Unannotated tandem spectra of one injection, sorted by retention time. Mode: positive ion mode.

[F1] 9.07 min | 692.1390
{"msms": [[117.0954, 100], [175.1360, 70], [505.3379, 53], [447.2934, 51], [389.2526, 46], [689.1159, 42], [688.7795, 39], [133.0900, 39], [563.3783, 39], [689.4472, 37], [115.0791, 37], [621.4188, 33], [99.0835, 31], [87.0492, 30], [89.0637, 30], [177.1165, 29], [313.2031, 27], [688.4456, 24], [157.1250, 23], [233.1760, 23], [565.3569, 21], [405.2458, 19], [679.4563, 19], [108.0907, 18], [634.0967, 17], [609.3724, 16], [255.1601, 16], [331.2085, 15], [166.0954, 15], [634.4362, 14], [477.2909, 14]]}

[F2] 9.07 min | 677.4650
{"msms": [[674.4463, 100], [117.0946, 98], [674.1055, 82], [175.1378, 80], [133.0895, 71], [177.1182, 59], [99.0848, 45], [674.7822, 44], [115.0792, 43], [233.1784, 42], [389.2515, 40], [505.3352, 40], [157.1271, 37], [447.2971, 37], [87.0479, 33], [535.3416, 31], [410.2577, 28], [637.4129, 27], [675.1129, 27], [463.2843, 26], [477.3083, 26], [89.0627, 25], [563.3804, 25], [667.4272, 25], [405.2473, 24], [305.1584, 23], [621.4257, 22], [103.0418, 22], [674.2064, 22], [625.3862, 21], [653.4166, 21], [579.3666, 21], [619.7565, 20], [623.3981, 20], [255.1578, 20]]}

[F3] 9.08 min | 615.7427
{"msms": [[615.7410, 100], [505.3356, 22], [447.2944, 19], [389.2531, 16], [117.0945, 14], [563.3793, 13], [175.1363, 10], [313.2024, 8], [115.0807, 8], [133.0893, 8], [349.1865, 7], [612.3889, 6], [407.2268, 6], [448.2967, 6], [331.2061, 5], [581.3544, 5], [87.0483, 5], [476.3013, 5], [390.2534, 5], [612.7169, 5], [371.2433, 4], [429.2863, 4], [476.7963, 4], [166.0931, 4], [157.1265, 4], [505.8181, 4]]}

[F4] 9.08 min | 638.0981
{"msms": [[87.0485, 100], [117.0949, 85], [175.1396, 78], [389.2555, 78], [635.0833, 67], [447.2939, 66], [634.7487, 52], [505.3343, 49], [635.4045, 44], [133.0890, 41], [233.1795, 41], [563.3762, 40], [635.1562, 35], [621.4142, 33], [313.2040, 32], [617.4059, 29], [352.1033, 29], [615.7403, 29], [636.1457, 27], [115.0790, 27], [421.2072, 27], [635.7346, 24], [616.0726, 24], [103.0431, 24], [157.1267, 22], [615.4142, 22]]}

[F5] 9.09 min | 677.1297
{"msms": [[117.0958, 100], [674.4451, 70], [175.1368, 57], [133.0892, 57], [674.1095, 56], [389.2507, 55], [673.7775, 41], [447.2951, 41], [99.0843, 38], [621.4200, 34], [674.7692, 33], [157.1258, 30], [87.0486, 29], [563.3807, 29], [144.0826, 27], [505.3318, 27], [115.0798, 27], [255.1579, 26], [177.1165, 25], [89.0639, 25], [673.9516, 23], [233.1744, 22], [477.3047, 22], [103.0435, 21], [521.3301, 20], [313.2050, 20], [291.2152, 19], [579.3745, 19], [651.4269, 19], [625.3835, 18], [513.3148, 18], [448.2994, 18], [656.4056, 18], [433.2790, 18], [637.4135, 17]]}

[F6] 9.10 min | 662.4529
{"msms": [[659.4308, 100], [175.1362, 78], [117.0953, 74], [133.0907, 67], [659.7700, 65], [660.1001, 59], [233.1801, 48], [659.7004, 46], [177.1176, 44], [99.0851, 44], [389.2499, 38], [419.2632, 36], [447.2982, 36], [89.0638, 35], [115.0792, 35], [449.2739, 34], [659.0837, 34], [157.1246, 32], [563.3796, 29], [391.2328, 27], [521.3358, 26], [331.2071, 25], [493.3087, 25], [505.3336, 25], [477.3051, 25], [375.2330, 24], [87.0506, 23], [103.0428, 23], [659.9590, 22], [405.2440, 22], [461.2887, 22], [579.3686, 22]]}

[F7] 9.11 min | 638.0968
{"msms": [[635.0881, 100], [635.4246, 72], [634.7504, 69], [117.0944, 63], [87.0485, 50], [447.2957, 48], [175.1359, 40], [389.2580, 39], [505.3375, 31], [313.1990, 31], [563.3790, 30], [635.7516, 25], [635.1464, 23], [363.1693, 23], [454.2696, 22], [99.0848, 21], [115.0803, 21], [133.0887, 20], [636.1534, 20], [621.4032, 19], [371.2397, 19], [615.7363, 19], [448.2983, 19], [483.2823, 19], [103.0428, 18], [157.1237, 18], [233.1783, 18], [620.4141, 16], [390.2561, 16], [449.2751, 14], [445.2798, 14], [203.1335, 14], [541.3314, 13]]}

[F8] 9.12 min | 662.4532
{"msms": [[659.4372, 100], [175.1369, 92], [117.0956, 89], [447.2932, 59], [133.0900, 55], [389.2512, 54], [505.3358, 52], [99.0847, 47], [659.7639, 45], [563.3770, 43], [621.4247, 41], [491.3103, 41], [233.1793, 40], [144.0813, 40], [177.1164, 37], [520.3268, 36], [659.9532, 35], [659.6962, 34], [89.0629, 34], [115.0789, 33], [157.1272, 33], [660.1058, 32], [437.2413, 31], [87.0476, 28], [449.2762, 27], [375.2334, 24], [166.0944, 22], [651.4274, 22], [405.2492, 22], [433.2755, 22]]}

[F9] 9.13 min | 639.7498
{"msms": [[639.7486, 100], [117.0961, 20], [637.6840, 15], [389.2533, 14], [447.2959, 13], [637.4280, 13], [563.3735, 12], [637.9332, 12], [505.3392, 9], [175.1365, 9], [103.0435, 8], [621.4208, 8], [87.0493, 8], [363.1673, 7], [133.0911, 7], [638.1884, 7], [233.1789, 7], [425.2540, 7], [409.2764, 6], [313.2029, 6], [371.2426, 5], [637.1889, 5], [115.0791, 5], [380.2526, 5], [89.0637, 5], [564.3815, 4], [331.2086, 4], [186.1287, 4], [99.0843, 4], [157.1264, 4], [537.2905, 4]]}

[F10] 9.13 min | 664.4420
{"msms": [[664.4404, 100], [447.2942, 11], [117.0946, 11], [389.2536, 9], [133.0899, 9], [505.3351, 8], [563.3772, 8], [175.1383, 7], [621.4108, 7], [491.3073, 6], [661.7545, 5], [661.4266, 5], [157.1260, 5], [99.0857, 5], [313.2025, 5], [233.1775, 4], [331.2120, 4], [609.4169, 4], [177.1162, 4], [662.7358, 4], [432.2661, 4], [115.0791, 4], [609.7465, 4], [144.0817, 3], [506.3420, 3], [87.0491, 3], [607.3937, 3], [611.3607, 3], [549.3458, 3], [593.3896, 3], [419.2603, 3], [448.2943, 3]]}

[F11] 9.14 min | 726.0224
{"msms": [[117.0953, 100], [175.1362, 77], [505.3382, 75], [447.2933, 73], [389.2544, 71], [563.3774, 55], [621.4208, 55], [679.4592, 41], [722.8042, 38], [233.1768, 37], [157.1261, 34], [313.2032, 33], [157.1071, 32], [99.0848, 29], [115.0799, 29], [331.2145, 29], [186.1279, 27], [723.4771, 27], [564.3828, 25], [87.0481, 22], [723.1453, 22], [506.3395, 22], [371.2450, 20], [680.4669, 19], [448.2981, 18], [622.4241, 17], [390.2575, 16], [215.1503, 15], [291.2185, 15], [722.4699, 14], [133.0909, 13], [255.1593, 13], [429.2864, 13], [503.3215, 12], [619.4024, 12], [561.3596, 11]]}

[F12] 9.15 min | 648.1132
{"msms": [[117.0944, 100], [133.0896, 76], [505.3346, 68], [447.2945, 67], [175.1365, 60], [645.0871, 58], [389.2522, 57], [644.7543, 47], [645.4222, 46], [177.1155, 40], [89.0643, 38], [115.0808, 37], [371.2412, 36], [233.1785, 36], [157.1263, 34], [563.3759, 33], [313.2005, 31], [621.4219, 31], [99.0828, 28], [625.3824, 26], [429.2836, 25], [506.3401, 24], [609.3787, 23], [388.2438, 23], [637.4150, 21], [477.3048, 21]]}

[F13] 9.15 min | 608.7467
{"msms": [[117.0952, 100], [605.7318, 98], [447.2955, 92], [505.3351, 89], [389.2555, 87], [605.3926, 67], [313.1988, 59], [606.0652, 58], [175.1370, 56], [99.0846, 53], [563.3785, 50], [87.0491, 49], [157.1265, 47], [447.2673, 47], [371.2420, 45], [233.1797, 45], [410.2409, 41], [439.2634, 41], [391.2023, 40], [381.2252, 38], [390.2579, 38], [351.2253, 35], [507.2804, 33], [468.2835, 32], [331.2106, 31], [586.0594, 31], [115.0776, 29], [255.1616, 29], [186.1240, 28], [586.3921, 27], [176.1421, 27]]}

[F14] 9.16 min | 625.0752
{"msms": [[625.0737, 100], [117.0942, 16], [389.2535, 13], [563.3796, 10], [447.2928, 10], [175.1371, 9], [313.2007, 8], [505.3353, 7], [622.0259, 7], [621.4156, 7], [609.3538, 7], [490.3014, 6], [403.2360, 6], [99.0841, 6], [371.2461, 5], [377.1805, 5], [87.0476, 5], [432.2539, 5], [380.2480, 5], [390.2561, 4], [115.0812, 4], [551.3098, 4], [600.7355, 4], [89.0631, 4], [621.3693, 4], [622.4118, 4], [355.0684, 4], [157.1262, 4], [519.3169, 4], [133.0903, 4], [331.2086, 4], [461.2776, 3], [601.0684, 3], [435.2242, 3]]}

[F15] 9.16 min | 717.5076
{"msms": [[117.0952, 100], [175.1376, 87], [447.2963, 66], [505.3348, 63], [389.2520, 54], [563.3742, 44], [157.1265, 35], [233.1779, 34], [621.4200, 34], [679.4596, 30], [108.0903, 28], [115.0795, 21], [133.0904, 20], [664.4426, 20], [186.1292, 20], [448.3024, 19], [713.7984, 18], [87.0483, 18], [714.1503, 17], [313.2023, 16], [99.0843, 15], [564.3793, 15], [387.2399, 14], [331.2134, 14], [371.2497, 14], [137.1112, 13], [177.1160, 13], [693.4587, 13], [197.1199, 12], [714.4645, 12], [291.2197, 12], [506.3351, 11], [393.2149, 11], [545.3604, 10], [680.4644, 10], [390.2572, 9]]}

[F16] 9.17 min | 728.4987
{"msms": [[728.4998, 100], [447.2944, 8], [117.0950, 7], [505.3352, 7], [389.2537, 6], [563.3775, 6], [621.4199, 5], [175.1373, 4], [679.4612, 3], [157.1081, 3], [186.1281, 3], [233.1769, 3], [313.2016, 2], [157.1257, 2], [99.0856, 2], [331.2122, 2], [506.3433, 2], [448.2977, 2], [87.0482, 2], [622.4252, 1], [564.3810, 1], [371.2426, 1], [680.4631, 1], [115.0792, 1], [390.2560, 1], [445.2794, 1], [133.0906, 1], [81.0361, 1], [561.3645, 1], [215.1503, 1], [177.1160, 1], [429.2831, 1], [387.2373, 1], [255.1602, 1], [726.7929, 1], [291.2192, 1]]}

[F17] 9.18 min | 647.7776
{"msms": [[117.0955, 100], [447.2970, 87], [389.2529, 73], [563.3779, 69], [505.3333, 68], [644.4215, 68], [644.7560, 66], [175.1357, 63], [625.3818, 45], [621.4172, 44], [133.0905, 40], [393.2114, 39], [157.1265, 38], [99.0855, 35], [313.2035, 33], [567.3344, 27], [233.1777, 24], [89.0636, 24], [440.2671, 24], [371.2391, 24], [645.0931, 23], [506.3410, 23], [390.2538, 23], [331.2098, 23], [469.2866, 23], [177.1168, 22], [87.0480, 21], [411.7509, 21], [433.2772, 20]]}

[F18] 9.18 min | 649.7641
{"msms": [[649.7635, 100], [389.2519, 12], [447.2957, 12], [505.3306, 11], [117.0953, 10], [175.1373, 10], [621.4194, 6], [133.0886, 5], [647.4247, 5], [393.2136, 5], [563.3809, 5], [233.1788, 5], [556.3561, 4], [647.7303, 4], [648.0621, 4], [157.1249, 4], [331.2126, 4], [451.2508, 4], [89.0634, 4], [177.1155, 4], [527.3290, 4], [440.2687, 3], [371.2449, 3], [647.0744, 3], [625.3826, 3], [87.0496, 3], [390.2554, 3], [496.3242, 3], [438.2915, 3], [567.3296, 3]]}

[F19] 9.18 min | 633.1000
{"msms": [[117.0951, 100], [505.3278, 92], [447.2924, 90], [175.1354, 84], [389.2497, 77], [563.3786, 74], [133.0912, 62], [630.4189, 56], [233.1795, 56], [621.4175, 49], [630.0814, 46], [99.0850, 42], [87.0476, 37], [331.2088, 35], [89.0635, 33], [177.1172, 33], [157.1267, 32], [166.0943, 31], [623.4019, 31], [371.2430, 30], [429.2851, 30], [629.7407, 29], [349.1830, 29], [506.3344, 28], [593.3857, 28], [313.2020, 27], [477.2999, 27], [523.3173, 27], [630.7498, 27]]}

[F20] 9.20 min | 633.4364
{"msms": [[117.0948, 100], [505.3360, 90], [389.2510, 86], [447.2932, 80], [563.3737, 61], [630.0853, 60], [133.0894, 59], [115.0792, 56], [175.1360, 53], [331.2083, 52], [157.1270, 48], [621.4229, 48], [630.4110, 44], [313.2018, 39], [177.1167, 37], [87.0487, 36], [581.3496, 35], [476.3000, 33], [407.2277, 32], [349.1831, 31], [631.9026, 31], [465.2680, 31], [371.2403, 31], [523.3095, 30], [233.1790, 29], [564.3766, 28], [89.0648, 26], [448.2898, 25], [622.4239, 24]]}

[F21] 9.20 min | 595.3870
{"msms": [[595.3879, 100], [447.2946, 12], [389.2527, 11], [117.0950, 9], [505.3380, 9], [175.1356, 6], [313.2006, 6], [475.2915, 5], [388.2308, 5], [446.2717, 5], [331.2117, 5], [563.3829, 4], [463.2500, 4], [504.3114, 4], [579.3394, 4], [533.3309, 3], [157.1261, 3], [115.0805, 3], [186.1296, 3], [233.1775, 3], [405.2164, 3], [503.3142, 3], [103.0425, 2], [87.0514, 2], [417.7581, 2], [475.8153, 2], [506.3425, 2]]}

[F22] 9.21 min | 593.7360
{"msms": [[389.2538, 100], [591.0548, 98], [590.7256, 83], [117.0951, 77], [447.2914, 74], [175.1394, 71], [505.3358, 67], [591.3942, 67], [563.3799, 62], [313.1989, 54], [331.2088, 42], [463.2545, 42], [233.1770, 41], [561.3619, 39], [579.3418, 39], [475.2935, 34], [99.0855, 33], [576.0565, 33], [371.2435, 32], [157.1068, 32], [533.3359, 31], [405.2132, 30], [417.2450, 29], [87.0473, 29], [289.1335, 27], [448.2938, 25], [115.0802, 25], [562.3711, 25], [347.1680, 24], [184.8964, 24], [108.0903, 23], [591.8754, 23], [564.3711, 21], [506.3438, 21]]}

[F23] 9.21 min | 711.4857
{"msms": [[175.1362, 100], [708.4566, 87], [117.0944, 78], [708.1290, 65], [133.0896, 57], [99.0849, 46], [233.1782, 45], [177.1154, 42], [89.0640, 42], [157.1262, 42], [87.0486, 41], [447.2944, 38], [115.0795, 36], [708.8013, 36], [108.0911, 34], [707.7922, 34], [709.4771, 29], [166.0959, 28], [563.3712, 26], [653.4327, 25], [144.0803, 23], [667.4250, 23], [551.3360, 22], [623.3983, 21], [535.3509, 21], [679.4622, 21], [377.2133, 20], [477.3032, 20], [609.3835, 20], [389.2469, 20], [405.2443, 20], [625.3830, 19], [593.3872, 19], [695.4597, 19], [461.2910, 18], [507.3129, 18]]}

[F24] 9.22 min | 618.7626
{"msms": [[447.2937, 100], [117.0954, 84], [389.2512, 77], [175.1366, 72], [505.3359, 72], [563.3802, 69], [133.0887, 60], [615.7386, 58], [157.1259, 51], [115.0793, 50], [615.4081, 42], [564.3840, 42], [233.1782, 40], [177.1169, 39], [479.2823, 39], [99.0847, 38], [87.0485, 35], [616.0734, 34], [448.2946, 32], [595.3771, 30], [89.0646, 30], [519.3177, 30], [305.1573, 29], [331.2128, 28], [535.3407, 28], [551.3389, 26], [421.2427, 26], [375.2390, 25]]}

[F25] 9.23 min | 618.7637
{"msms": [[447.2961, 100], [389.2538, 84], [175.1368, 73], [117.0947, 71], [563.3781, 65], [505.3347, 56], [595.3701, 45], [157.1263, 44], [313.2020, 43], [133.0904, 42], [331.2103, 38], [233.1800, 37], [99.0863, 36], [615.7426, 35], [421.2427, 35], [186.1276, 34], [448.2980, 34], [115.0808, 33], [454.2894, 31], [616.0734, 29], [615.4124, 29], [89.0631, 28], [396.2450, 26], [363.1994, 26], [537.3237, 26], [479.2802, 25], [177.1166, 24], [425.2659, 22], [305.1598, 22], [506.3434, 21]]}

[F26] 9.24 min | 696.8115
{"msms": [[693.7889, 100], [117.0952, 85], [693.4581, 84], [133.0896, 76], [175.1362, 63], [694.1230, 50], [99.0852, 45], [89.0636, 37], [157.1267, 37], [177.1169, 34], [505.3333, 31], [87.0486, 30], [349.1853, 29], [115.0791, 29], [447.2890, 28], [694.4618, 28], [679.4520, 27], [233.1783, 27], [144.0809, 26], [579.3658, 26], [667.4313, 25], [535.3406, 25], [166.0952, 24], [637.4033, 24], [361.2190, 24], [108.0904, 22], [405.2534, 21], [593.3877, 21], [621.4109, 21], [681.4441, 21], [477.3070, 19], [393.2151, 19]]}

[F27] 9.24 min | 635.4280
{"msms": [[635.4218, 100], [447.2929, 23], [505.3343, 18], [117.0951, 15], [563.3731, 14], [389.2461, 13], [175.1381, 11], [99.0841, 11], [313.1990, 10], [632.4146, 10], [133.0903, 10], [621.4258, 9], [349.1879, 9], [331.2134, 8], [371.2426, 7], [233.1783, 7], [407.2254, 6], [87.0483, 6], [157.1274, 6], [380.2469, 6], [418.2604, 6], [581.3565, 5], [360.2185, 5], [115.0786, 5], [633.4288, 5], [186.1282, 4]]}

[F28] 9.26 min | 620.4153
{"msms": [[620.4146, 100], [447.2969, 9], [389.2529, 9], [505.3376, 9], [117.0959, 8], [175.1371, 7], [563.3776, 6], [233.1792, 6], [331.2146, 5], [313.2012, 5], [363.2006, 4], [421.2420, 4], [479.2865, 4], [595.3641, 4], [454.2922, 3], [541.3460, 3], [133.0909, 3], [157.1278, 3], [390.2585, 3], [537.3287, 3], [99.0842, 3], [564.3785, 3], [396.2455, 3], [541.8506, 3], [305.1605, 3], [617.3904, 3], [115.0799, 3], [425.2656, 3], [371.2436, 3], [144.0812, 3], [487.3287, 3]]}

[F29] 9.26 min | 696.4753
{"msms": [[693.4537, 100], [117.0947, 66], [696.4678, 66], [133.0898, 64], [447.2953, 57], [175.1373, 54], [115.0804, 54], [693.7919, 50], [505.3353, 46], [177.1166, 46], [233.1792, 45], [693.1089, 43], [99.0848, 40], [157.1274, 37], [621.4200, 35], [694.1245, 34], [692.7826, 32], [563.3713, 29], [679.4598, 27], [389.2531, 27], [89.0645, 25], [393.2128, 25], [477.3047, 25], [667.4304, 24], [377.2148, 24], [651.4287, 24], [491.3216, 24], [579.3686, 23], [449.2793, 22], [87.0485, 21], [623.3963, 21], [405.2442, 21], [565.3611, 21], [435.2573, 20], [479.2881, 20]]}

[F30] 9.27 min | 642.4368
{"msms": [[640.4120, 100], [117.0954, 90], [447.2936, 58], [639.7480, 58], [639.4125, 57], [640.9148, 45], [620.0796, 40], [620.4112, 38], [389.2538, 37], [115.0796, 34], [621.4175, 32], [175.1381, 32], [640.0847, 32], [99.0861, 28], [563.3795, 26], [505.3370, 26], [103.0440, 25], [620.7464, 25], [331.2101, 25], [371.2426, 23], [639.0811, 21], [87.0496, 20], [380.2478, 19], [157.1258, 18], [313.2016, 18], [432.2747, 18], [393.2122, 17], [133.0895, 17], [640.7361, 17], [491.2996, 15], [377.2155, 15], [519.3306, 15], [545.3737, 14], [448.2919, 14], [435.2178, 14]]}

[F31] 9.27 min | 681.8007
{"msms": [[679.1144, 100], [678.7789, 99], [679.4525, 94], [175.1366, 75], [117.0965, 73], [133.0900, 48], [233.1789, 46], [157.1258, 44], [99.0849, 40], [447.2884, 36], [115.0800, 35], [679.7867, 34], [678.4394, 29], [87.0491, 28], [667.4252, 26], [621.4161, 26], [89.0644, 26], [637.4148, 25], [535.3394, 25], [563.3748, 25], [477.3068, 25], [389.2504, 23], [463.2897, 23], [491.3219, 21], [505.3365, 21], [363.2014, 21], [374.2294, 21], [405.2458, 21], [177.1180, 20]]}

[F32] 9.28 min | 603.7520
{"msms": [[447.2939, 100], [389.2531, 90], [505.3378, 79], [117.0956, 77], [563.3787, 68], [175.1360, 52], [600.7295, 44], [551.3475, 44], [377.2184, 43], [493.3040, 43], [157.1266, 36], [461.2929, 35], [313.2033, 35], [601.0669, 34], [435.2578, 32], [133.0899, 30], [371.2422, 29], [331.2125, 29], [99.0846, 28], [519.3337, 27], [403.2498, 27], [433.2810, 27], [432.2693, 25], [87.0485, 24], [490.3170, 24], [319.1718, 23], [89.0639, 22], [233.1783, 22], [549.3508, 21], [601.3963, 21], [390.2585, 20]]}

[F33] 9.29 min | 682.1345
{"msms": [[117.0952, 100], [175.1373, 79], [679.4547, 74], [133.0903, 54], [99.0845, 51], [679.1108, 50], [678.7761, 49], [447.2960, 43], [505.3342, 39], [157.1266, 36], [389.2494, 35], [233.1773, 31], [115.0797, 29], [463.2861, 29], [680.4585, 28], [177.1165, 28], [87.0487, 27], [609.3853, 27], [563.3791, 24], [653.4141, 22], [535.3513, 22], [144.0830, 21], [388.2463, 21], [521.3301, 21], [679.6937, 21], [349.1898, 20], [667.4244, 20], [437.2474, 20], [607.3953, 20], [313.2000, 19], [579.3715, 19], [89.0640, 19], [449.2747, 19]]}

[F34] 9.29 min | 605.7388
{"msms": [[605.7382, 100], [447.2968, 13], [117.0950, 10], [505.3347, 10], [389.2552, 9], [563.3781, 9], [603.4062, 7], [432.2729, 5], [175.1367, 5], [377.2212, 5], [461.2973, 4], [551.3405, 4], [403.2512, 4], [331.2138, 4], [374.2300, 4], [371.2465, 3], [133.0898, 3], [313.2027, 3], [319.1755, 3], [435.2603, 3], [115.0798, 3], [233.1772, 3], [157.1267, 3], [409.2666, 3], [448.3002, 3], [519.3369, 3], [490.3176, 3], [390.2525, 3], [433.2733, 3], [429.2842, 3], [177.1180, 2], [493.2974, 2]]}

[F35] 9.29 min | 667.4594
{"msms": [[664.4377, 100], [117.0960, 69], [175.1359, 63], [664.1060, 59], [664.7704, 56], [133.0910, 48], [447.2948, 41], [87.0482, 36], [115.0800, 36], [177.1156, 35], [233.1780, 30], [157.1270, 27], [419.2636, 25], [89.0647, 25], [563.3770, 24], [637.4220, 24], [665.1058, 23], [389.2473, 21], [651.4267, 21], [505.3356, 21], [477.3017, 21], [99.0854, 20], [621.4118, 19], [333.1905, 19], [665.4473, 18], [595.3657, 18], [391.2337, 18], [388.2485, 17], [535.3474, 17], [410.2584, 17], [361.2228, 17]]}

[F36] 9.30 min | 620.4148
{"msms": [[620.4131, 100], [117.0954, 15], [447.2993, 14], [175.1368, 12], [505.3372, 12], [389.2537, 10], [563.3775, 8], [233.1787, 8], [87.0487, 7], [313.2011, 7], [363.2014, 6], [367.2247, 6], [371.2453, 5], [595.3683, 5], [396.2445, 5], [479.2849, 4], [157.1259, 4], [438.2919, 4], [115.0815, 4], [421.2441, 4], [512.3280, 4], [537.3330, 4], [506.3358, 4], [99.0839, 4], [409.2668, 4], [305.1637, 3], [454.2839, 3], [351.2256, 3], [89.0639, 3], [448.3001, 3]]}

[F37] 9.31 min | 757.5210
{"msms": [[757.5215, 100], [447.2945, 11], [117.0952, 10], [505.3362, 9], [389.2534, 8], [563.3785, 8], [621.4192, 7], [175.1366, 7], [679.4614, 7], [233.1785, 5], [737.5036, 5], [186.1290, 4], [99.0850, 4], [157.1262, 4], [331.2124, 3], [157.1079, 3], [448.2979, 3], [313.1990, 3], [115.0797, 3], [506.3401, 2], [680.4631, 2], [738.5043, 2], [622.4239, 2], [564.3803, 2], [467.3138, 2], [215.1491, 2], [87.0490, 2], [371.2420, 2], [496.3330, 2], [438.2915, 2], [429.2838, 2], [390.2569, 2], [525.3547, 1], [177.1175, 1], [81.0357, 1], [503.3196, 1]]}

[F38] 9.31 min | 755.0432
{"msms": [[117.0946, 100], [175.1371, 93], [447.2941, 84], [505.3361, 83], [563.3777, 81], [389.2545, 78], [621.4209, 68], [233.1789, 61], [679.4618, 59], [157.1256, 53], [186.1281, 43], [737.5008, 37], [751.8194, 34], [99.0851, 33], [157.1092, 28], [313.2002, 27], [331.2131, 25], [115.0800, 24], [680.4645, 24], [622.4200, 23], [564.3770, 21], [133.0898, 20], [291.2187, 19], [751.4890, 19], [752.1535, 19], [506.3372, 19], [87.0489, 18], [448.2979, 18], [371.2382, 17], [429.2835, 17], [738.5062, 16], [215.1472, 16], [177.1192, 15], [467.3126, 15], [390.2546, 14], [752.4854, 12]]}

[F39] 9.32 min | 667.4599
{"msms": [[117.0949, 100], [175.1366, 84], [664.4398, 80], [447.2924, 54], [87.0487, 48], [664.0996, 47], [133.0900, 45], [99.0846, 42], [505.3333, 40], [389.2499, 40], [115.0783, 38], [563.3776, 37], [621.4113, 34], [89.0643, 34], [664.7692, 33], [391.2311, 29], [177.1165, 28], [157.1269, 26], [233.1772, 26], [665.4475, 25], [665.1030, 25], [463.2878, 25], [625.3692, 23], [491.3232, 22], [144.0805, 22], [419.2696, 22], [433.2825, 21], [651.4306, 21], [535.3465, 21], [477.3035, 21]]}

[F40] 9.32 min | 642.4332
{"msms": [[639.7598, 100], [639.4225, 97], [640.0928, 88], [640.4196, 46], [447.2941, 32], [117.0951, 31], [640.9108, 27], [133.0904, 27], [389.2551, 24], [175.1360, 23], [640.7628, 21], [505.3346, 20], [621.4162, 19], [639.0750, 19], [233.1775, 17], [157.1271, 14], [563.3738, 13], [313.2023, 13], [620.0763, 12], [461.2798, 11], [620.4061, 10], [377.1808, 10], [186.1284, 10], [157.1081, 9], [87.0485, 8], [371.2404, 8], [331.2099, 8], [115.0798, 8], [177.1186, 8], [435.2510, 7], [506.3303, 7], [99.0847, 7], [607.3992, 7], [103.0440, 7]]}

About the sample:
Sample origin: Mus musculus
MS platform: impact
Preparation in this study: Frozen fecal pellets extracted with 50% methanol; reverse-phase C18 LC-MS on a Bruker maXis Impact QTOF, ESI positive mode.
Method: LC-MS C18 positive ESI, maXis Impact
Extract: 50% methanol
Infection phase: post
Health: Chagas disease (infected)
Treatment: Trypanosoma cruzi infection (CL+Luc)
Time: day 17 post-infection
Material: feces
Latitude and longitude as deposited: 32.84 N, 117.26 W
Tags: Chagas, fecal, Trypanosoma cruzi
MassIVE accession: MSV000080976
